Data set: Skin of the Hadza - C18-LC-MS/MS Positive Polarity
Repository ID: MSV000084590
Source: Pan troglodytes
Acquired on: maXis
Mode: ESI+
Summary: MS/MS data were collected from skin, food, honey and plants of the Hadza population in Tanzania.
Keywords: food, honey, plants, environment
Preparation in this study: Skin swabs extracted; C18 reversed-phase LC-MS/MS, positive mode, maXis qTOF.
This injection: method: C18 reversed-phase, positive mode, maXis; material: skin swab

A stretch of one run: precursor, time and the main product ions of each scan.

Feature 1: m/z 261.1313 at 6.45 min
86.1064 (14), 109.0759 (18), 141.1582 (9), 143.9951 (14), 148.0432 (13), 160.9880 (15), 175.0009 (22), 183.0905 (18), 185.1003 (17), 186.1133 (16), 205.0341 (19), 228.9527 (23), 237.9594 (16), 243.1397 (12), 244.1452 (17), 257.1470 (11), 261.1326 (100)

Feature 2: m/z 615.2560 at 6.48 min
107.9659 (7), 141.1372 (11), 219.0272 (7), 219.1155 (8), 227.1276 (7), 235.0703 (10), 265.0761 (6), 295.8501 (10), 299.0493 (9), 301.1296 (7), 302.1428 (10), 335.1216 (10), 337.1053 (100), 338.1052 (18), 339.1112 (8), 340.1151 (7), 342.9112 (9), 427.8518 (6), 541.2341 (7), 554.0005 (8), 554.2205 (7), 574.9348 (7)

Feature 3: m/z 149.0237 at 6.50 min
105.0319 (16), 121.0286 (15), 130.8698 (1), 149.0222 (100)

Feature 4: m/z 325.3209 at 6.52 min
101.0700 (42), 111.1139 (43), 145.0155 (46), 155.1416 (30), 186.2190 (30), 212.1000 (28), 212.1550 (47), 216.1234 (33), 240.9126 (47), 252.9873 (34), 266.1189 (31), 269.1111 (44), 278.8618 (32), 281.2574 (42), 282.3220 (40), 286.2811 (40), 287.0823 (33), 293.1098 (39), 300.9151 (30), 303.9265 (37), 323.2532 (46), 325.3191 (100)

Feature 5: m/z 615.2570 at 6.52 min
133.0873 (40), 166.0932 (27), 179.1066 (33), 206.7800 (41), 252.0900 (26), 255.1994 (32), 280.2180 (28), 283.2615 (26), 301.1358 (37), 316.1789 (34), 337.1025 (100), 337.1874 (26), 338.0996 (97), 368.1357 (25), 397.2422 (26), 398.7773 (31), 437.1082 (35), 465.0586 (34), 518.5839 (26), 561.1588 (33), 613.2623 (34), 613.3342 (26)

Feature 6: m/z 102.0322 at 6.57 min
79.0166 (100), 79.9977 (17), 84.9535 (21), 90.9965 (22), 91.0269 (35), 97.0296 (6), 100.0313 (31)

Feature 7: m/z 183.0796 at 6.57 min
105.0338 (35), 123.1138 (45), 124.0288 (22), 124.8783 (24), 139.9890 (32), 140.9456 (36), 147.0844 (35), 156.1376 (47), 159.9755 (29), 167.0812 (37), 183.0830 (100)

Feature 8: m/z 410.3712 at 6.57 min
125.1250 (41), 129.1015 (35), 133.1011 (44), 142.1212 (39), 224.1973 (49), 232.9348 (36), 254.2190 (44), 265.1857 (41), 275.9049 (46), 278.2580 (36), 314.0896 (41), 317.9420 (41), 333.3070 (36), 365.3525 (31), 372.0946 (34), 374.3030 (31), 376.3161 (100), 380.8513 (38), 392.3676 (40), 393.3488 (47), 408.3374 (41), 410.3656 (57)

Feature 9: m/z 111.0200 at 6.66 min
83.9343 (32), 88.0044 (66), 89.0013 (84), 97.0104 (73), 97.0308 (82), 99.9501 (27), 106.0185 (100)

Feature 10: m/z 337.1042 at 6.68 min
97.0983 (6), 121.0643 (6), 135.0034 (8), 136.9478 (7), 171.1380 (6), 177.0322 (7), 196.0282 (6), 213.1063 (5), 228.9018 (5), 235.1402 (9), 241.2371 (8), 247.1025 (6), 254.7109 (7), 256.2776 (8), 300.1952 (10), 317.2019 (6), 320.2865 (6), 326.6944 (10), 330.8943 (5), 335.1272 (8), 335.2048 (8), 337.1057 (100)

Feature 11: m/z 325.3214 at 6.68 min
109.0967 (24), 159.0792 (31), 180.9850 (29), 183.1042 (30), 210.9148 (30), 212.0887 (46), 213.1097 (39), 214.1146 (30), 235.1281 (29), 242.0870 (41), 269.2080 (31), 271.2226 (32), 272.9247 (29), 277.1550 (29), 280.8912 (29), 282.3147 (33), 283.2549 (38), 284.2433 (35), 308.2995 (43), 323.1072 (39), 323.2966 (30), 325.3237 (100)

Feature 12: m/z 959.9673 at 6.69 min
115.0379 (55), 254.0957 (51), 362.8794 (52), 364.9465 (47), 389.3140 (48), 436.7307 (38), 463.3117 (55), 563.1819 (57), 617.8636 (55), 681.4109 (46), 687.4601 (45), 702.2233 (49), 747.6168 (55), 760.0847 (45), 839.7913 (39), 849.3306 (39), 879.4741 (49), 900.2734 (40), 903.1989 (39), 916.1212 (39), 935.8257 (42), 959.9694 (100)

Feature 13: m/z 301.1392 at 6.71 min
97.1043 (63), 125.1320 (67), 137.1364 (43), 157.0696 (56), 159.0567 (16), 172.0992 (67), 189.0900 (38), 192.1754 (43), 233.1538 (10), 241.1230 (43), 246.2408 (100), 253.2565 (46), 257.2176 (47), 260.2525 (75), 261.1771 (75), 270.2610 (65), 280.9380 (52), 282.2592 (62), 283.2823 (43), 293.1786 (94)

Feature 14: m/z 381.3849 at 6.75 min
87.0446 (18), 100.1092 (29), 158.0706 (27), 182.9593 (21), 195.1237 (37), 196.0036 (22), 204.0850 (21), 212.2398 (29), 232.1110 (20), 237.1695 (24), 255.2417 (31), 277.2913 (22), 283.1388 (23), 323.2580 (56), 324.2668 (25), 338.3506 (45), 341.2166 (20), 348.2858 (23), 357.2402 (44), 364.3284 (24), 379.1860 (34), 381.3796 (100)

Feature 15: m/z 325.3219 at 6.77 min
105.0686 (37), 130.0862 (47), 165.1622 (42), 186.1108 (31), 219.2096 (47), 222.9580 (33), 231.2088 (37), 239.1696 (50), 263.2600 (57), 265.1182 (36), 266.2621 (33), 270.0093 (54), 278.9254 (33), 283.2621 (28), 285.2782 (40), 296.8597 (31), 297.8025 (27), 297.9878 (36), 305.0026 (42), 305.2387 (35), 323.1787 (45), 325.3180 (100)

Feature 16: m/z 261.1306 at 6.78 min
80.9449 (23), 84.9573 (19), 148.0482 (13), 164.9195 (16), 175.1406 (5), 184.0956 (17), 185.1140 (10), 201.0766 (22), 206.1062 (12), 217.1978 (16), 220.9409 (15), 230.0524 (9), 261.1298 (100)

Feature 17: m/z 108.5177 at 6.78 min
89.5027 (100), 98.5081 (63)

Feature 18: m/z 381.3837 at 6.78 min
85.1003 (24), 97.1042 (29), 112.1161 (21), 124.9363 (24), 139.1131 (30), 167.0352 (21), 169.1955 (24), 170.1900 (26), 185.0275 (27), 213.0106 (25), 294.3166 (24), 303.1858 (20), 309.2953 (21), 316.1972 (23), 323.2556 (22), 335.2049 (26), 338.3098 (28), 338.3410 (21), 346.3177 (28), 355.2245 (26), 362.3123 (21), 381.3807 (100)

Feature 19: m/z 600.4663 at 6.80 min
89.0616 (30), 117.0875 (21), 134.0869 (21), 135.0071 (35), 191.1016 (22), 221.1405 (33), 241.1054 (22), 242.0403 (35), 257.1501 (24), 284.3568 (28), 374.8648 (31), 407.2066 (27), 415.2701 (20), 432.1964 (21), 433.3669 (23), 435.8745 (20), 441.8931 (25), 464.9258 (20), 470.1533 (20), 557.3738 (30), 589.5703 (31), 600.4647 (100)

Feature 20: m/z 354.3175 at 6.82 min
85.1039 (32), 89.0405 (25), 100.0612 (25), 100.0751 (36), 103.0593 (35), 115.0890 (31), 123.1139 (33), 145.1115 (31), 154.1256 (45), 169.2030 (32), 181.1293 (34), 232.0891 (27), 276.2784 (33), 295.2789 (39), 310.6672 (30), 312.9527 (28), 313.3151 (27), 314.7102 (42), 324.1728 (31), 331.3046 (96), 332.2997 (30), 354.3156 (100)

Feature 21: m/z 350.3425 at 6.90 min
99.9423 (16), 128.1077 (32), 141.1139 (18), 149.1344 (18), 193.1584 (35), 208.1183 (18), 221.1278 (17), 228.1962 (14), 248.9475 (17), 282.9852 (21), 288.1897 (23), 289.2234 (19), 291.1539 (18), 302.2527 (14), 304.2660 (35), 305.2639 (19), 329.1076 (19), 331.2499 (15), 333.3085 (25), 338.7717 (26), 348.2824 (15), 350.3454 (100)

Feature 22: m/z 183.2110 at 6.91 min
85.1010 (100), 99.1171 (52), 105.0342 (52), 113.1333 (48), 114.1337 (35), 117.9199 (49), 124.0758 (60), 125.0321 (43), 125.0699 (36), 125.0922 (46), 126.9581 (33), 138.0275 (55), 143.9551 (33), 154.1335 (35), 158.9768 (52), 159.9686 (54), 161.9675 (67), 165.0782 (44), 165.9556 (57), 167.1101 (30), 171.1020 (48), 179.9838 (57)

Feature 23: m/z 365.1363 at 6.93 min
114.1315 (24), 140.1424 (21), 143.1213 (23), 152.1013 (18), 158.8965 (24), 222.1931 (26), 232.0746 (16), 233.0812 (20), 239.9577 (22), 250.0841 (19), 251.0975 (13), 251.1574 (18), 254.1012 (34), 256.8227 (15), 281.2617 (21), 286.6859 (28), 303.2244 (19), 322.8934 (22), 326.2173 (19), 345.2239 (15), 347.3254 (16), 365.1356 (100)

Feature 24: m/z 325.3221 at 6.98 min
97.0966 (39), 111.1374 (39), 118.0688 (46), 139.1415 (24), 163.1119 (39), 168.0314 (37), 182.1158 (41), 203.2507 (4), 249.2516 (52), 283.2659 (42), 288.8444 (4), 293.1585 (8), 294.1022 (30), 307.1108 (32), 307.2224 (28), 323.3687 (4), 325.3206 (100)

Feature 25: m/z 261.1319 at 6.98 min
158.9667 (23), 165.8786 (2), 176.9611 (17), 203.1856 (10), 205.1087 (13), 220.1057 (11), 222.1338 (16), 222.9049 (11), 228.1629 (2), 239.7761 (14), 261.1317 (100)

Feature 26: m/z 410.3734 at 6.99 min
91.0499 (72), 107.0713 (71), 123.0811 (65), 161.1374 (94), 168.0469 (65), 172.1281 (59), 183.0426 (51), 184.0339 (67), 191.1792 (63), 254.1057 (54), 255.0098 (54), 255.2489 (81), 276.2394 (68), 295.2455 (67), 319.8781 (77), 324.1343 (53), 349.3291 (72), 363.9983 (76), 365.3527 (100), 367.9997 (71), 371.1606 (59), 392.3767 (64)

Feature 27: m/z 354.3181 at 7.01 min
107.0507 (34), 112.1162 (33), 113.0782 (38), 126.1393 (31), 169.1491 (43), 230.1461 (49), 231.1485 (32), 259.2241 (31), 260.8175 (29), 275.2686 (30), 310.3384 (35), 312.2867 (33), 313.1608 (37), 313.2995 (33), 320.2490 (30), 325.3199 (36), 331.3047 (53), 332.3043 (35), 333.2881 (34), 333.3094 (36), 343.0329 (29), 354.3205 (100)

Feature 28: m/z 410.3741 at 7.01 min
81.0201 (39), 93.0700 (43), 123.1119 (60), 185.1818 (50), 186.0188 (37), 189.0546 (39), 190.0893 (55), 200.1728 (43), 206.1520 (41), 232.0714 (39), 254.1024 (39), 305.3189 (40), 321.2519 (74), 326.1237 (57), 326.9105 (38), 352.1811 (51), 376.3165 (38), 379.3754 (39), 380.2162 (41), 393.3476 (39), 394.3559 (47), 410.3723 (100)

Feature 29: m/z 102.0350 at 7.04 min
79.0179 (67), 87.0297 (55), 88.0247 (94), 88.1051 (54), 91.0271 (100), 97.0302 (94), 97.8876 (87), 100.0316 (52)

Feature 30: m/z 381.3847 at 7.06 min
161.1275 (32), 202.9337 (34), 208.0752 (22), 214.2025 (42), 250.0800 (42), 254.1092 (33), 267.1948 (31), 268.1511 (29), 277.2254 (22), 295.0990 (31), 295.1913 (25), 308.2481 (34), 321.2097 (38), 322.1226 (27), 322.9938 (34), 338.8559 (29), 341.2059 (24), 363.2291 (21), 364.3136 (29), 365.2250 (47), 367.3177 (29), 381.3867 (100)

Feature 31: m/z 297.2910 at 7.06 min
90.9780 (81), 111.1187 (75), 153.1331 (68), 157.0999 (59), 165.9224 (57), 205.1773 (92), 216.0601 (84), 224.1328 (65), 231.8750 (73), 239.2471 (76), 257.2661 (100), 257.9426 (100), 258.0576 (54), 260.9464 (56), 264.1195 (76), 264.2391 (48), 274.9097 (49), 275.2527 (48), 277.0930 (68), 281.2454 (57), 295.2937 (87), 297.2925 (70)

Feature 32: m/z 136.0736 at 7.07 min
122.1127 (27), 136.0719 (100)

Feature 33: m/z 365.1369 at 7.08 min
111.1208 (19), 142.1243 (15), 196.1961 (21), 220.8826 (18), 229.0983 (15), 231.0041 (23), 232.0114 (27), 232.9937 (28), 246.9253 (21), 247.1347 (17), 259.0840 (21), 263.1739 (16), 270.1214 (23), 285.2374 (18), 312.0368 (33), 322.3405 (36), 324.3676 (24), 349.1960 (26), 350.2966 (22), 350.3524 (16), 363.3165 (22), 365.1391 (100)

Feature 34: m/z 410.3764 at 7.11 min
82.0256 (48), 108.0924 (64), 112.0766 (100), 140.9819 (54), 151.1445 (67), 161.1353 (48), 166.0507 (43), 166.1583 (46), 179.1396 (73), 199.1761 (50), 246.1326 (52), 263.8421 (59), 266.2438 (59), 285.1738 (69), 310.1819 (50), 329.1405 (74), 331.1382 (54), 349.1777 (53), 349.3375 (56), 371.1650 (48), 377.3309 (52), 386.8561 (59)

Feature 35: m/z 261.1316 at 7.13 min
150.8194 (4), 155.0781 (34), 164.9150 (45), 171.8078 (4), 176.9879 (38), 184.1017 (24), 200.8687 (54), 219.1280 (63), 235.9865 (4), 261.1303 (100)

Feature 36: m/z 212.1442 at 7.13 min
85.1025 (77), 95.0874 (27), 97.1007 (45), 100.0756 (21), 109.0993 (21), 111.0224 (36), 152.0624 (46), 152.1212 (31), 159.0146 (30), 168.0833 (32), 169.0836 (20), 170.0892 (40), 173.1237 (33), 185.0795 (33), 188.9840 (32), 207.1072 (33), 212.1417 (100)

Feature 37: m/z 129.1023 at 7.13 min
77.2620 (19), 129.1027 (100)

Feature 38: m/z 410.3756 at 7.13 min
82.0238 (28), 85.1006 (37), 101.0625 (34), 155.9781 (26), 215.1815 (29), 246.1855 (34), 268.2751 (31), 282.1566 (25), 285.1837 (26), 293.2204 (35), 297.2960 (26), 312.2476 (32), 334.3149 (31), 366.8838 (27), 367.3790 (29), 368.2827 (27), 368.3590 (26), 371.1575 (36), 376.3214 (33), 395.3684 (26), 408.3717 (30), 410.3746 (100)

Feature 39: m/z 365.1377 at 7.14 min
107.9640 (15), 132.0074 (12), 166.1553 (11), 175.1120 (12), 184.9818 (10), 199.1756 (10), 215.0499 (11), 236.9307 (16), 243.0971 (11), 252.0815 (11), 252.2614 (12), 255.1083 (18), 263.1573 (12), 305.2601 (16), 317.2097 (11), 335.2820 (12), 339.1703 (18), 345.8745 (12), 356.7444 (12), 363.2894 (11), 363.3349 (13), 365.1376 (100)

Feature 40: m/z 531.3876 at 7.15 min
140.0553 (15), 224.0731 (13), 251.1700 (12), 254.1058 (13), 285.8181 (10), 319.8532 (9), 338.1057 (10), 368.6713 (11), 385.8782 (12), 408.8346 (10), 411.1978 (12), 444.3305 (12), 447.2101 (12), 466.7985 (11), 469.3751 (10), 471.9328 (14), 495.2964 (10), 496.0977 (10), 529.2163 (12), 529.3581 (11), 529.3901 (14), 531.3885 (100)

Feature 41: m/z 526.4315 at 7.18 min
120.9922 (58), 133.0854 (45), 145.0709 (58), 175.0933 (86), 176.1102 (60), 213.0860 (55), 221.1390 (64), 240.0775 (48), 249.1068 (48), 266.1811 (65), 337.0968 (55), 337.8821 (45), 365.2087 (48), 411.1970 (46), 413.2598 (52), 421.3419 (49), 442.0068 (51), 465.1453 (62), 469.3871 (49), 509.4130 (81), 510.4226 (46), 526.4290 (100)

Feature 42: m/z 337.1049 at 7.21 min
85.1004 (8), 109.1052 (10), 126.1371 (11), 133.0877 (8), 142.1026 (11), 151.1000 (8), 155.0851 (9), 169.1388 (8), 217.1952 (9), 218.1132 (9), 235.8790 (7), 239.9915 (9), 278.2455 (8), 295.2010 (12), 307.2466 (13), 313.0448 (9), 319.2771 (12), 321.2306 (9), 322.3041 (8), 335.1726 (11), 335.3021 (9), 337.1048 (100)

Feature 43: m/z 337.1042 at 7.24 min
125.1287 (11), 132.9890 (10), 155.1197 (9), 164.9299 (9), 180.1783 (12), 182.0862 (8), 183.1455 (10), 196.9956 (7), 200.9555 (14), 223.2076 (11), 237.2213 (8), 241.2281 (8), 252.9058 (9), 278.2487 (9), 279.1482 (9), 280.0923 (8), 311.1936 (10), 316.2682 (11), 319.2931 (16), 335.1906 (9), 335.3035 (9), 337.1057 (100)

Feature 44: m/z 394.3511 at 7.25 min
89.0650 (66), 153.1082 (87), 169.0870 (100), 187.7964 (82), 196.1092 (95), 200.9499 (60), 217.0310 (71), 255.2382 (92), 264.8724 (90), 273.1057 (81), 311.1866 (60), 314.7990 (68), 329.6879 (71), 333.8597 (85), 336.2981 (79), 338.1309 (65), 350.3403 (74), 350.7721 (89), 361.1889 (95), 375.3355 (65), 377.3286 (81), 392.3596 (68)

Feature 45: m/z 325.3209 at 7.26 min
101.0702 (38), 124.0778 (43), 143.1140 (26), 151.1439 (43), 153.1622 (41), 164.9247 (35), 182.0405 (36), 193.1579 (27), 209.1401 (22), 211.1778 (39), 219.1096 (31), 253.3011 (49), 261.8941 (37), 267.1909 (44), 280.3086 (26), 285.2735 (33), 303.2794 (50), 303.8614 (30), 308.2334 (38), 323.1861 (34), 323.3018 (75), 325.3206 (100)

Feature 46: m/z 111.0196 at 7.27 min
88.0229 (100), 100.0116 (71)

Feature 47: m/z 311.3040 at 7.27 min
124.0357 (25), 125.0964 (19), 149.0952 (34), 157.1219 (31), 159.0844 (27), 166.9197 (4), 178.0814 (9), 191.1241 (23), 199.0575 (29), 199.1810 (18), 201.0992 (25), 227.1996 (30), 239.0836 (20), 246.9246 (28), 248.0224 (24), 309.2874 (28), 311.3039 (100)

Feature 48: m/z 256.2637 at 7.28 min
86.1065 (16), 117.9823 (11), 155.1048 (11), 202.8765 (9), 218.0631 (7), 237.2150 (16), 239.1488 (16), 250.2661 (9), 256.2624 (100)

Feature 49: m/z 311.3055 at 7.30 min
97.1003 (64), 107.0876 (68), 156.9524 (64), 175.1064 (69), 177.0058 (95), 211.2211 (76), 239.1419 (71), 248.1006 (59), 253.2504 (75), 254.1370 (69), 266.2849 (73), 269.1704 (64), 269.2846 (81), 275.0408 (47), 282.0922 (90), 294.2518 (100), 295.1255 (31), 309.2895 (68)

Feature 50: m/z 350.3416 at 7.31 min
80.9466 (30), 82.9426 (28), 90.0640 (25), 95.0812 (17), 105.0298 (26), 125.0318 (20), 149.1364 (39), 152.0495 (23), 207.2151 (27), 207.2580 (32), 230.1488 (30), 246.8432 (17), 250.2660 (23), 255.0633 (20), 267.1030 (22), 288.9453 (24), 293.2295 (24), 309.2918 (18), 310.3521 (24), 315.2009 (29), 333.3050 (30), 350.3444 (100)

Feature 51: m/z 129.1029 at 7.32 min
110.3400 (30), 127.0810 (8), 129.1010 (100)

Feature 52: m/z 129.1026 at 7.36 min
104.3300 (5), 129.1049 (100)

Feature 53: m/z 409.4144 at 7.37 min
98.0941 (37), 103.0404 (58), 135.1135 (43), 139.1552 (53), 207.2007 (42), 208.8926 (57), 213.1903 (57), 235.0365 (37), 248.1598 (53), 280.1018 (36), 302.2308 (47), 320.2899 (41), 327.2407 (42), 336.1152 (46), 338.3404 (37), 365.1856 (42), 365.3642 (41), 368.3955 (41), 389.7650 (40), 407.3313 (39), 407.3594 (41), 409.4121 (100)

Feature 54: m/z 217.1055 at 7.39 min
80.9465 (35), 157.0768 (29), 176.9527 (40), 177.1219 (19), 199.1722 (46), 201.0904 (12), 217.1057 (100)

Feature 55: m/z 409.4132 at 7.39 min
80.9448 (22), 84.9077 (28), 96.9181 (20), 147.1157 (24), 196.2063 (35), 224.1974 (24), 236.2144 (23), 250.1714 (27), 262.2187 (35), 263.9569 (34), 278.2481 (24), 283.0509 (21), 322.3140 (20), 327.2262 (28), 351.3403 (23), 358.3485 (36), 366.3871 (23), 367.3810 (28), 376.3310 (35), 378.3258 (21), 391.3562 (26), 409.4158 (100)

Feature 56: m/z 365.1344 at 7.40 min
107.9636 (35), 143.1161 (34), 172.0362 (30), 195.1299 (25), 248.1220 (39), 251.0841 (18), 251.2038 (22), 263.1660 (19), 269.0134 (22), 273.1707 (31), 281.2574 (24), 291.1356 (39), 309.0431 (24), 310.1556 (28), 322.1711 (20), 324.3588 (25), 337.8194 (19), 343.1646 (16), 347.2131 (37), 363.1591 (30), 363.2388 (30), 365.1347 (100)

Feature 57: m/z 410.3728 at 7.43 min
111.1160 (37), 135.0024 (35), 146.9662 (32), 163.1485 (31), 191.0631 (31), 214.0822 (46), 224.0782 (31), 257.0767 (35), 297.2978 (33), 310.2850 (33), 338.3383 (47), 348.3401 (32), 363.3107 (40), 369.1243 (41), 371.1516 (35), 377.3224 (42), 378.3333 (34), 391.3048 (31), 391.3323 (29), 392.2965 (33), 393.3329 (33), 410.3728 (100)

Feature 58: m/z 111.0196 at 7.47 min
87.0053 (49), 88.0021 (53), 89.0009 (76), 97.0069 (61), 97.0276 (34), 98.0112 (44), 98.9603 (27), 100.0104 (59), 109.0159 (51), 111.0195 (100)

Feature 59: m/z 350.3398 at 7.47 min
109.9662 (13), 110.1039 (15), 139.9865 (18), 140.0359 (18), 163.1087 (14), 171.1350 (18), 179.1810 (12), 184.8891 (11), 186.1157 (13), 190.8130 (17), 197.0982 (13), 207.1230 (17), 225.2014 (19), 250.1050 (17), 258.9256 (21), 292.2592 (13), 304.2522 (16), 306.2565 (14), 309.2875 (18), 321.3184 (21), 333.1324 (13), 350.3421 (100)

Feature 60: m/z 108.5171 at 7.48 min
88.0264 (77), 98.5098 (100)

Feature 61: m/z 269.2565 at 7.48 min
83.0873 (59), 124.0442 (52), 154.0537 (73), 156.9495 (61), 171.0907 (48), 172.0960 (32), 177.7838 (7), 186.0778 (100), 186.1103 (77), 186.1591 (8), 196.1642 (41), 203.1308 (67), 225.2283 (67), 251.1594 (49), 253.1357 (59), 254.1141 (40), 269.2564 (61)

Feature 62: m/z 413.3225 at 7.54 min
83.0212 (22), 95.0829 (13), 131.0377 (15), 172.0907 (13), 173.0074 (10), 216.9188 (14), 217.0916 (9), 230.1451 (15), 232.7827 (12), 269.0977 (9), 284.2491 (7), 301.1405 (8), 323.1562 (9), 324.1971 (9), 331.7365 (8), 349.3236 (17), 353.2737 (10), 363.8448 (14), 377.3271 (10), 411.3710 (20), 411.4152 (15), 413.3210 (100)

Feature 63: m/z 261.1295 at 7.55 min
104.8686 (2), 133.1055 (15), 167.1478 (2), 184.0977 (16), 184.1382 (22), 190.9996 (16), 193.0025 (16), 221.0406 (18), 226.9740 (14), 261.1299 (100)
